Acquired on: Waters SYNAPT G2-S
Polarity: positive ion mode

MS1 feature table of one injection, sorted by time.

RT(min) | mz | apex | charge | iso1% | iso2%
4.37 | 437.204 | 1.8e3 | - | - | -
4.37 | 304.704 | 1.8e3 | - | - | -
4.37 | 533.344 | 1.6e3 | - | - | -
4.37 | 365.277 | 1.5e3 | - | - | -
4.37 | 338.246 | 1.3e3 | - | - | -
4.37 | 666.597 | 1.1e3 | - | - | -
4.37 | 622.361 | 9.8e2 | - | - | -
4.37 | 463.328 | 9.7e2 | - | - | -
4.37 | 158.096 | 9.6e2 | - | - | -
4.37 | 304.259 | 9.6e2 | - | - | -
4.39 | 156.043 | 5.7e3 | - | - | -
4.39 | 457.269 | 4.3e3 | - | - | -
4.39 | 304.567 | 2.0e3 | - | - | -
4.39 | 332.565 | 1.9e3 | - | - | -
4.39 | 366.160 | 1.9e3 | - | - | -
4.39 | 180.904 | 1.7e3 | - | - | -
4.39 | 304.736 | 1.5e3 | - | - | -
4.39 | 304.916 | 1.4e3 | - | - | -
4.39 | 692.401 | 1.2e3 | - | - | -
4.39 | 804.485 | 1.1e3 | - | - | -
4.39 | 586.294 | 1.1e3 | - | - | -
4.39 | 466.238 | 1.0e3 | - | - | -
4.42 | 553.311 | 5.0e3 | - | - | -
4.42 | 374.341 | 2.4e3 | - | - | -
4.42 | 410.285 | 2.3e3 | - | - | -
4.42 | 332.804 | 1.6e3 | - | - | -
4.42 | 493.200 | 1.5e3 | - | - | -
4.42 | 716.429 | 1.4e3 | - | - | -
4.42 | 577.409 | 1.2e3 | - | - | -
4.42 | 678.475 | 1.2e3 | - | - | -
4.42 | 825.416 | 1.1e3 | - | - | -
4.42 | 304.808 | 1.0e3 | - | - | -
4.42 | 110.072 | 7.6e2 | - | - | -
4.44 | 465.260 | 4.9e3 | - | - | -
4.44 | 532.382 | 3.5e3 | - | - | -
4.44 | 377.213 | 2.7e3 | - | - | -
4.44 | 625.279 | 2.3e3 | - | - | -
4.44 | 507.318 | 2.2e3 | - | - | -
4.44 | 531.233 | 1.9e3 | - | - | -
4.44 | 595.372 | 1.8e3 | - | - | -
4.44 | 360.243 | 1.7e3 | - | - | -
4.44 | 423.161 | 1.5e3 | - | - | -
4.44 | 449.178 | 1.3e3 | - | - | -
4.44 | 913.465 | 1.3e3 | - | - | -
4.44 | 704.881 | 1.3e3 | - | - | -
4.44 | 332.459 | 1.2e3 | - | - | -
4.44 | 332.434 | 1.1e3 | - | - | -
4.44 | 760.458 | 1.1e3 | - | - | -
4.44 | 849.441 | 1.1e3 | - | - | -
4.44 | 489.364 | 9.8e2 | - | - | -
4.44 | 325.212 | 9.8e2 | - | - | -
4.44 | 563.339 | 7.8e2 | - | - | -
4.45 | 512.256 | 8.2e3 | 2 | 58 | -
4.45 | 521.302 | 1.8e3 | - | - | -
4.45 | 304.653 | 1.5e3 | - | - | -
4.45 | 1023.505 | 1.5e3 | - | - | -
4.45 | 332.639 | 1.3e3 | - | - | -
4.45 | 485.300 | 1.3e3 | - | - | -
4.45 | 332.607 | 1.2e3 | - | - | -
4.45 | 304.870 | 1.2e3 | - | - | -
4.47 | 365.156 | 7.6e3 | - | - | -
4.47 | 1098.240 | 2.6e3 | - | - | -
4.47 | 421.233 | 2.3e3 | - | - | -
4.47 | 458.273 | 1.4e3 | - | - | -
4.47 | 332.723 | 1.3e3 | - | - | -
4.47 | 304.509 | 1.3e3 | - | - | -
4.47 | 560.325 | 1.3e3 | - | - | -
4.47 | 304.890 | 1.3e3 | - | - | -
4.47 | 650.896 | 9.3e2 | - | - | -
4.47 | 1014.673 | 9.0e2 | - | - | -
4.47 | 621.357 | 8.9e2 | - | - | -
4.49 | 685.208 | 2.1e3 | - | - | -
4.49 | 704.351 | 1.9e3 | - | - | -
4.49 | 717.361 | 1.9e3 | - | - | -
4.49 | 554.314 | 1.8e3 | - | - | -
4.49 | 617.297 | 1.8e3 | - | - | -
4.49 | 547.333 | 1.7e3 | - | - | -
4.49 | 304.542 | 1.7e3 | - | - | -
4.49 | 479.274 | 1.3e3 | - | - | -
4.49 | 332.690 | 1.3e3 | - | - | -
4.49 | 332.375 | 1.2e3 | - | - | -
4.49 | 321.297 | 1.2e3 | - | - | -
4.49 | 556.441 | 9.9e2 | - | - | -
4.51 | 304.632 | 1.9e3 | - | - | -
4.51 | 511.213 | 1.6e3 | - | - | -
4.51 | 721.496 | 1.6e3 | 1 | 70 | -
4.51 | 242.284 | 1.5e3 | - | - | -
4.51 | 542.269 | 1.4e3 | - | - | -
4.51 | 120.103 | 1.2e3 | - | - | -
4.51 | 726.455 | 1.1e3 | - | - | -
4.51 | 438.208 | 1.1e3 | - | - | -
4.51 | 195.122 | 1.1e3 | - | - | -
4.51 | 379.173 | 1.1e3 | - | - | -
4.51 | 703.507 | 8.7e2 | - | - | -
4.52 | 376.217 | 3.9e3 | - | - | -
4.52 | 581.255 | 1.9e3 | - | - | -
4.52 | 332.448 | 1.8e3 | - | - | -
4.52 | 304.423 | 1.7e3 | 3 | 84 | -
4.52 | 672.415 | 1.4e3 | - | - | -
4.52 | 332.513 | 1.4e3 | - | - | -
4.52 | 147.092 | 1.3e3 | - | - | -
4.52 | 498.238 | 1.3e3 | - | - | -
4.52 | 753.472 | 1.2e3 | - | - | -
4.52 | 248.237 | 1.1e3 | - | - | -
4.52 | 775.370 | 1.1e3 | - | - | -
4.52 | 695.184 | 1.1e3 | - | - | -
4.52 | 705.495 | 1.1e3 | - | - | -
4.52 | 1083.554 | 1.1e3 | - | - | -
4.54 | 229.141 | 5.1e3 | - | - | -
4.54 | 511.278 | 3.4e3 | - | - | -
4.54 | 551.342 | 2.2e3 | - | - | -
4.54 | 660.857 | 1.9e3 | - | - | -
4.54 | 304.647 | 1.8e3 | - | - | -
4.54 | 304.572 | 1.8e3 | - | - | -
4.54 | 608.382 | 1.5e3 | - | - | -
4.54 | 486.360 | 1.4e3 | - | - | -
4.54 | 537.348 | 1.2e3 | - | - | -
4.54 | 621.402 | 1.1e3 | - | - | -
4.54 | 465.340 | 1.1e3 | - | - | -
4.54 | 416.370 | 8.9e2 | - | - | -
4.56 | 321.130 | 7.7e3 | - | - | -
4.56 | 705.347 | 1.4e3 | - | - | -
4.56 | 441.327 | 1.2e3 | - | - | -
4.56 | 648.383 | 1.2e3 | - | - | -
4.56 | 620.371 | 1.1e3 | - | - | -
4.56 | 732.544 | 1.1e3 | - | - | -
4.56 | 305.000 | 9.9e2 | - | - | -
4.56 | 701.403 | 9.8e2 | - | - | -
4.56 | 411.180 | 8.4e2 | - | - | -
4.57 | 597.337 | 3.1e3 | - | - | -
4.57 | 304.641 | 2.3e3 | - | - | -
4.57 | 304.560 | 2.0e3 | - | - | -
4.57 | 577.338 | 2.0e3 | - | - | -
4.57 | 459.276 | 1.8e3 | - | - | -
4.57 | 304.607 | 1.6e3 | - | - | -
4.57 | 437.202 | 1.4e3 | - | - | -
4.57 | 332.579 | 1.4e3 | - | - | -
4.57 | 236.993 | 1.3e3 | - | - | -
4.57 | 459.466 | 1.2e3 | - | - | -
4.57 | 565.355 | 1.2e3 | - | - | -
4.57 | 455.116 | 1.1e3 | - | - | -
4.57 | 346.347 | 9.1e2 | - | - | -
4.57 | 328.321 | 7.8e2 | - | - | -
4.59 | 304.459 | 2.3e3 | - | - | -
4.59 | 432.280 | 1.6e3 | - | - | -
4.59 | 757.356 | 1.4e3 | - | - | -
4.59 | 177.128 | 1.2e3 | - | - | -
4.59 | 638.844 | 1.2e3 | - | - | -
4.59 | 534.315 | 1.1e3 | - | - | -
4.59 | 664.456 | 1.1e3 | - | - | -
4.59 | 304.921 | 1.1e3 | - | - | -
4.59 | 158.097 | 1.1e3 | - | - | -
4.59 | 304.781 | 1.1e3 | - | - | -
4.59 | 716.440 | 1.1e3 | - | - | -
4.59 | 907.447 | 1.0e3 | - | - | -
4.61 | 404.244 | 2.9e3 | - | - | -
4.61 | 310.214 | 2.4e3 | - | - | -
4.61 | 332.307 | 2.2e3 | - | - | -
4.61 | 219.175 | 1.8e3 | - | - | -
4.61 | 1098.227 | 1.7e3 | - | - | -
4.61 | 304.658 | 1.4e3 | - | - | -
4.61 | 467.189 | 1.3e3 | - | - | -
4.61 | 304.866 | 1.2e3 | - | - | -
4.61 | 489.357 | 1.2e3 | - | - | -
4.61 | 332.750 | 1.1e3 | - | - | -
4.61 | 112.053 | 8.7e2 | - | - | -
4.63 | 175.133 | 4.6e3 | - | - | -
4.63 | 468.273 | 4.3e3 | 2 | 42 | -
4.63 | 212.852 | 3.9e3 | - | - | -
4.63 | 304.519 | 2.4e3 | - | - | -
4.63 | 595.379 | 2.0e3 | - | - | -
4.63 | 304.976 | 1.6e3 | - | - | -
4.63 | 444.334 | 1.6e3 | - | - | -
4.63 | 330.315 | 1.6e3 | - | - | -
4.63 | 388.253 | 1.3e3 | - | - | -
4.63 | 616.834 | 1.3e3 | - | - | -
4.63 | 674.503 | 9.0e2 | - | - | -
4.63 | 183.194 | 8.1e2 | - | - | -
4.64 | 304.346 | 2.1e3 | - | - | -
4.64 | 579.349 | 1.4e3 | - | - | -
4.64 | 595.321 | 1.4e3 | - | - | -
4.64 | 554.319 | 1.4e3 | - | - | -
4.64 | 445.291 | 9.2e2 | - | - | -
4.64 | 243.183 | 9.1e2 | - | - | -
4.66 | 245.115 | 3.0e3 | - | - | -
4.66 | 304.587 | 1.9e3 | - | - | -
4.66 | 304.444 | 1.6e3 | - | - | -
4.66 | 832.498 | 1.3e3 | - | - | -
4.66 | 735.140 | 1.2e3 | - | - | -
4.66 | 611.351 | 1.2e3 | - | - | -
4.66 | 519.178 | 1.2e3 | - | - | -
4.66 | 335.110 | 1.2e3 | - | - | -
4.66 | 457.299 | 1.0e3 | - | - | -
4.66 | 351.193 | 8.9e2 | - | - | -
4.66 | 630.321 | 7.8e2 | - | - | -
4.68 | 506.315 | 6.0e3 | - | - | -
4.68 | 541.260 | 3.6e3 | - | - | -
4.68 | 374.339 | 2.8e3 | - | - | -
4.68 | 529.248 | 2.6e3 | - | - | -
4.68 | 573.277 | 2.5e3 | - | - | -
4.68 | 577.347 | 2.2e3 | - | - | -
4.68 | 476.304 | 1.9e3 | - | - | -
4.68 | 304.229 | 1.6e3 | - | - | -
4.68 | 471.330 | 1.5e3 | - | - | -
4.68 | 322.134 | 1.4e3 | - | - | -
4.68 | 461.152 | 1.3e3 | - | - | -
4.68 | 533.386 | 1.3e3 | - | - | -
4.68 | 655.378 | 1.2e3 | - | - | -
4.68 | 364.319 | 1.1e3 | - | - | -
4.68 | 564.292 | 9.1e2 | - | - | -
4.68 | 699.402 | 8.0e2 | - | - | -
4.69 | 599.323 | 4.3e3 | - | - | -
4.69 | 1118.339 | 2.2e3 | - | - | -
4.69 | 304.614 | 2.0e3 | - | - | -
4.69 | 650.392 | 1.7e3 | - | - | -
4.69 | 449.286 | 1.4e3 | - | - | -
4.69 | 781.389 | 1.3e3 | - | - | -
4.71 | 511.271 | 5.8e3 | - | - | -
4.71 | 261.131 | 3.8e3 | - | - | -
4.71 | 300.326 | 2.2e3 | - | - | -
4.71 | 639.397 | 2.1e3 | - | - | -
4.71 | 672.405 | 1.7e3 | - | - | -
4.71 | 577.370 | 1.5e3 | - | - | -
4.71 | 493.203 | 1.5e3 | - | - | -
4.71 | 555.240 | 1.4e3 | - | - | -
4.71 | 360.246 | 1.2e3 | - | - | -
4.71 | 682.869 | 1.1e3 | - | - | -
4.71 | 332.636 | 9.4e2 | - | - | -
4.71 | 423.198 | 8.8e2 | - | - | -
4.73 | 304.541 | 2.2e3 | - | - | -
4.73 | 283.175 | 2.1e3 | - | - | -
4.73 | 712.206 | 2.0e3 | - | - | -
4.73 | 304.691 | 1.7e3 | - | - | -
4.73 | 304.623 | 1.6e3 | - | - | -
4.73 | 621.365 | 1.5e3 | - | - | -
4.73 | 738.238 | 1.2e3 | - | - | -
4.73 | 139.051 | 1.1e3 | - | - | -
4.73 | 170.034 | 1.1e3 | - | - | -
4.73 | 438.317 | 8.9e2 | - | - | -
4.73 | 156.077 | 7.7e2 | - | - | -
4.76 | 379.192 | 2.5e3 | - | - | -
4.76 | 521.307 | 1.3e3 | - | - | -
4.76 | 147.092 | 1.2e3 | - | - | -
4.76 | 375.344 | 1.1e3 | - | - | -
4.76 | 561.260 | 1.0e3 | - | - | -
4.76 | 306.160 | 8.7e2 | - | - | -
4.76 | 198.051 | 7.6e2 | - | - | -
4.77 | 296.065 | 6.2e3 | - | - | -
4.77 | 529.244 | 3.1e3 | - | - | -
4.77 | 304.583 | 2.0e3 | - | - | -
4.77 | 441.191 | 1.8e3 | - | - | -
4.77 | 379.135 | 1.5e3 | - | - | -
4.77 | 585.276 | 1.4e3 | - | - | -
4.77 | 304.680 | 1.4e3 | - | - | -
4.77 | 693.337 | 1.2e3 | - | - | -
4.77 | 805.415 | 1.2e3 | - | - | -
4.77 | 258.110 | 1.0e3 | - | - | -
4.77 | 600.332 | 7.9e2 | - | - | -
4.77 | 455.207 | 7.6e2 | - | - | -
4.79 | 467.244 | 5.6e3 | - | - | -
4.79 | 454.213 | 1.6e3 | - | - | -
4.79 | 661.333 | 1.6e3 | - | - | -
4.79 | 304.809 | 1.5e3 | - | - | -
4.79 | 239.149 | 1.4e3 | - | - | -
4.79 | 304.265 | 1.4e3 | - | - | -
4.79 | 547.352 | 1.4e3 | - | - | -
4.79 | 604.353 | 1.2e3 | - | - | -
4.79 | 176.876 | 9.9e2 | - | - | -
4.79 | 1039.527 | 9.5e2 | - | - | -
4.79 | 536.164 | 8.2e2 | - | - | -
4.81 | 332.627 | 1.3e3 | - | - | -
4.81 | 757.356 | 1.2e3 | - | - | -
4.81 | 696.436 | 1.1e3 | - | - | -
4.81 | 727.448 | 1.0e3 | - | - | -
4.83 | 791.400 | 2.7e3 | - | - | -
4.83 | 556.301 | 1.7e3 | - | - | -
4.83 | 332.556 | 1.6e3 | - | - | -
4.83 | 383.250 | 1.6e3 | - | - | -
4.83 | 304.473 | 1.4e3 | - | - | -
4.83 | 490.292 | 1.4e3 | - | - | -
4.83 | 512.277 | 1.4e3 | - | - | -
4.83 | 737.363 | 1.1e3 | - | - | -
4.83 | 749.379 | 1.1e3 | - | - | -
4.83 | 686.197 | 1.1e3 | - | - | -
4.83 | 332.741 | 8.5e2 | - | - | -
4.83 | 611.353 | 8.4e2 | - | - | -
4.84 | 572.273 | 5.2e3 | - | - | -
4.84 | 304.417 | 2.4e3 | - | - | -
4.84 | 343.298 | 2.1e3 | - | - | -
4.84 | 574.272 | 1.1e3 | - | - | -
4.84 | 195.122 | 1.1e3 | - | - | -
4.84 | 489.360 | 8.8e2 | - | - | -
4.86 | 304.488 | 2.2e3 | - | - | -
4.86 | 332.459 | 1.5e3 | - | - | -
4.86 | 584.351 | 1.2e3 | - | - | -
4.86 | 304.863 | 1.1e3 | - | - | -
4.86 | 328.321 | 1.0e3 | - | - | -
4.88 | 277.104 | 6.7e3 | - | - | -
4.88 | 484.222 | 4.8e3 | - | - | -
4.88 | 280.095 | 2.1e3 | - | - | -
4.88 | 388.393 | 1.9e3 | - | - | -
4.88 | 712.210 | 1.7e3 | - | - | -
4.88 | 304.437 | 1.6e3 | - | - | -
4.88 | 835.428 | 1.3e3 | - | - | -
4.88 | 643.340 | 1.2e3 | - | - | -
4.88 | 363.308 | 1.0e3 | - | - | -
4.88 | 648.376 | 1.0e3 | - | - | -
4.88 | 673.228 | 1.0e3 | - | - | -
4.89 | 304.341 | 1.8e3 | - | - | -
4.89 | 748.379 | 1.8e3 | - | - | -
4.89 | 705.353 | 1.5e3 | - | - | -
4.89 | 1127.578 | 1.3e3 | - | - | -
4.89 | 463.265 | 1.3e3 | - | - | -
4.89 | 715.345 | 1.2e3 | - | - | -
4.89 | 781.388 | 1.2e3 | - | - | -
4.89 | 567.328 | 1.1e3 | - | - | -
4.89 | 736.430 | 1.1e3 | - | - | -
4.91 | 581.253 | 1.8e3 | - | - | -
4.91 | 687.375 | 1.5e3 | - | - | -
4.91 | 362.309 | 1.4e3 | - | - | -
4.91 | 214.253 | 1.4e3 | - | - | -
4.91 | 449.176 | 1.3e3 | - | - | -
4.91 | 761.393 | 1.3e3 | - | - | -
4.91 | 599.264 | 1.2e3 | - | - | -
4.91 | 951.471 | 1.1e3 | - | - | -
4.91 | 156.077 | 1.0e3 | - | - | -
4.91 | 479.279 | 1.0e3 | - | - | -
4.91 | 579.339 | 1.0e3 | - | - | -
4.91 | 748.368 | 1.0e3 | - | - | -
4.91 | 301.287 | 1.0e3 | - | - | -
4.91 | 695.430 | 1.0e3 | - | - | -
4.91 | 704.884 | 9.6e2 | - | - | -
4.91 | 801.378 | 9.2e2 | - | - | -
4.93 | 594.367 | 7.2e3 | 1 | 38 | -
4.93 | 555.297 | 5.0e3 | - | - | -
4.93 | 669.305 | 2.3e3 | - | - | -
4.93 | 377.212 | 1.8e3 | - | - | -
4.93 | 366.137 | 1.4e3 | - | - | -
4.93 | 304.453 | 1.3e3 | - | - | -
4.93 | 775.369 | 1.3e3 | - | - | -
4.93 | 598.338 | 1.1e3 | - | - | -
4.93 | 809.408 | 1.1e3 | - | - | -
4.93 | 770.471 | 1.1e3 | - | - | -
4.93 | 459.286 | 1.1e3 | - | - | -
4.93 | 461.149 | 1.0e3 | - | - | -
4.95 | 638.393 | 6.0e3 | 1 | 22 | -
4.95 | 759.225 | 4.7e3 | - | - | -
4.95 | 380.118 | 4.1e3 | - | - | -
4.95 | 553.317 | 3.6e3 | 1 | 55 | -
4.95 | 673.338 | 2.2e3 | - | - | -
4.95 | 273.262 | 1.3e3 | - | - | -
4.95 | 332.305 | 1.3e3 | - | - | -
4.95 | 583.197 | 1.3e3 | - | - | -
4.95 | 606.368 | 1.2e3 | - | - | -
4.95 | 547.341 | 1.1e3 | - | - | -
4.96 | 528.247 | 5.6e3 | - | - | -
4.96 | 423.218 | 4.1e3 | - | - | -
4.96 | 704.353 | 2.9e3 | - | - | -
4.96 | 625.283 | 2.1e3 | - | - | -
4.96 | 726.444 | 2.0e3 | - | - | -
4.96 | 304.230 | 1.8e3 | - | - | -
4.96 | 304.478 | 1.7e3 | - | - | -
4.96 | 717.364 | 1.7e3 | - | - | -
4.96 | 186.076 | 1.4e3 | - | - | -
4.96 | 534.317 | 1.4e3 | - | - | -
4.96 | 511.211 | 1.1e3 | - | - | -
4.96 | 319.282 | 8.4e2 | - | - | -
4.98 | 550.341 | 7.0e3 | 1 | 33 | -
4.98 | 497.234 | 4.1e3 | - | - | -
4.98 | 304.590 | 1.6e3 | - | - | -
4.98 | 304.722 | 1.4e3 | - | - | -
4.98 | 351.141 | 1.3e3 | - | - | -
4.98 | 335.109 | 1.3e3 | - | - | -
4.98 | 229.155 | 1.2e3 | - | - | -
4.98 | 338.342 | 8.0e2 | - | - | -
5.00 | 118.087 | 8.0e3 | - | - | -
5.00 | 661.323 | 2.2e3 | - | - | -
5.00 | 757.364 | 1.9e3 | - | - | -
5.00 | 204.087 | 1.8e3 | - | - | -
5.00 | 304.805 | 1.4e3 | - | - | -
5.00 | 304.752 | 1.4e3 | - | - | -
5.00 | 600.326 | 1.3e3 | - | - | -
5.00 | 332.533 | 1.1e3 | - | - | -
5.00 | 165.132 | 1.1e3 | - | - | -
5.00 | 418.264 | 1.0e3 | - | - | -
5.01 | 682.419 | 3.5e3 | 1 | 37 | -
5.01 | 251.175 | 2.8e3 | - | - | -
5.01 | 643.349 | 2.2e3 | - | - | -
5.01 | 377.215 | 1.9e3 | - | - | -
5.01 | 304.536 | 1.7e3 | - | - | -
5.01 | 432.279 | 1.5e3 | - | - | -
5.01 | 503.308 | 1.1e3 | - | - | -
5.01 | 738.235 | 1.1e3 | - | - | -
5.01 | 577.369 | 9.8e2 | - | - | -
5.03 | 395.167 | 5.2e3 | 1 | 19 | -
5.03 | 747.374 | 4.0e3 | - | - | -
5.03 | 485.219 | 2.4e3 | - | - | -
5.03 | 304.851 | 1.3e3 | - | - | -
5.03 | 573.262 | 1.2e3 | - | - | -
5.03 | 176.876 | 1.1e3 | - | - | -
